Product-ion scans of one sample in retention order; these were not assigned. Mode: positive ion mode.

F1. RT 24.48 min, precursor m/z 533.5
strong (>30%): 500.9 444.2 369.1
medium (5-30%): 501.3 444.6

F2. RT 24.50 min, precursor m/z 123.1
strong (>30%): 123.2
weak (<5%): 119.1

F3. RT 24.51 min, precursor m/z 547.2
strong (>30%): 327.2 367.2 511.3 355.1 181.0 354.0 529.2 197.2 301.2 271.0

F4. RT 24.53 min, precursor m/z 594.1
strong (>30%): 461.2 385.1 463.2 575.3 325.1 255.0 543.3 181.0 576.3 361.2

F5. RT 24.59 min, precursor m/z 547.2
strong (>30%): 267.1 209.0 255.1 285.1 341.1 489.1 329.1 323.3 399.1 333.1

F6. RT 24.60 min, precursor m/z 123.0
strong (>30%): 123.3
medium (5-30%): 122.3

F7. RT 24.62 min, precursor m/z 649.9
strong (>30%): 195.0 341.2 345.1 235.1 285.2 239.1 326.1 329.1 267.1 271.1

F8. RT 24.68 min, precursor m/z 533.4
strong (>30%): 459.2 343.2 271.0 313.2 256.1 497.2
medium (5-30%): 311.2 329.1 251.2 197.0

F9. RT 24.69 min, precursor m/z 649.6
strong (>30%): 371.1 255.0 295.2 427.2 249.1 357.2 313.1 329.1 256.1 237.1

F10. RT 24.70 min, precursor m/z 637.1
strong (>30%): 619.4 271.1 329.2 269.0 563.3 357.1 223.1 255.1 619.7 253.1

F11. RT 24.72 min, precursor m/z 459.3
strong (>30%): 325.2 385.4 197.1 210.9
medium (5-30%): 425.1 223.1 325.6 197.5 137.9 385.8

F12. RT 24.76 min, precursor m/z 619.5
strong (>30%): 283.2 231.2 347.1 176.4 319.3 293.1 575.3 289.2
medium (5-30%): 249.3 187.1

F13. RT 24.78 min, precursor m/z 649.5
strong (>30%): 255.1 329.1 239.1 295.1 575.3 211.0 311.1 481.6 385.1 614.2

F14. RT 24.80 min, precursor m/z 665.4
strong (>30%): 251.0 647.3 357.1 255.1 237.0 431.3 329.2 295.0 309.3 459.4

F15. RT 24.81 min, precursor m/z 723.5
strong (>30%): 443.2 309.2 253.0 341.1 271.1 281.1 329.1 345.1 268.1 595.2

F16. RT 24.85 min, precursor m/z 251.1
strong (>30%): 179.2 234.1
medium (5-30%): 195.1 179.6

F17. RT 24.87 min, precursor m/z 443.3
strong (>30%): 282.1 221.1 311.2 255.2
medium (5-30%): 282.5 221.4
weak (<5%): 311.5

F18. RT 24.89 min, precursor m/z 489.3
strong (>30%): 453.3 471.2 472.3 269.1 297.1 209.0 281.1 345.2 470.2 211.1

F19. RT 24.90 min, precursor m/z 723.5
strong (>30%): 383.1 237.0 403.1 255.0 295.2 369.2 607.3 399.1 401.2 387.2

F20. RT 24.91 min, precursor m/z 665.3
strong (>30%): 295.2 647.3 212.8 403.2 349.1 387.1 321.6 211.1 271.1 313.1

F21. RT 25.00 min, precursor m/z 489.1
strong (>30%): 415.2 471.2 267.1 329.2 255.0 283.0 209.0 357.2 269.1 453.3

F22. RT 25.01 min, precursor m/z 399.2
strong (>30%): 380.3 381.3
medium (5-30%): 391.2 210.0 239.0 283.0 339.1 380.6 197.1 311.1

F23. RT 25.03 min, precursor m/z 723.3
strong (>30%): 271.1 255.1 461.2 637.2 295.1 237.1 357.0 325.1 593.3 503.3

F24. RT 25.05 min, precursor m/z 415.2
strong (>30%): 341.2 194.1 267.2
medium (5-30%): 340.3 122.3 265.1 196.9 341.6 194.5 301.2

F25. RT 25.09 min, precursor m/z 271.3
strong (>30%): 113.3 239.2 137.1
medium (5-30%): 113.7 239.6

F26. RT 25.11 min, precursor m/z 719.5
strong (>30%): 251.1 571.3 397.2 367.2 383.2 357.1 353.2 501.2 307.3 681.6

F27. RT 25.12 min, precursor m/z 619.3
strong (>30%): 545.4 267.1 265.0 489.4 255.0 325.2 409.2 443.2 195.0 381.3

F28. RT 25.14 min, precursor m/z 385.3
strong (>30%): 255.1 311.1 367.2 253.1
medium (5-30%): 177.0 223.1 225.0 255.4 183.1 181.0

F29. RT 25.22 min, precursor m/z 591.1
strong (>30%): 517.2 237.0 211.0 525.2 295.2 329.1 325.9 181.1 313.1 403.2

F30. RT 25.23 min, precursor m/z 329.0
strong (>30%): 329.1 311.2 255.1 321.1 211.9 283.3 182.9 311.5
medium (5-30%): 139.1 164.9

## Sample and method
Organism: Heteropterys umbellata
Acquired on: Amazon SL (Bruker Daltonics amaZon series)
Method: LC-MS/MS positive ESI, C18, ion trap
Extract: ethanol-water (4:1)
Material: leaves
Setting: Sao , Brazil
Study: Heteropterys umbellata (Malpighiaceae) plant extracts
Accession: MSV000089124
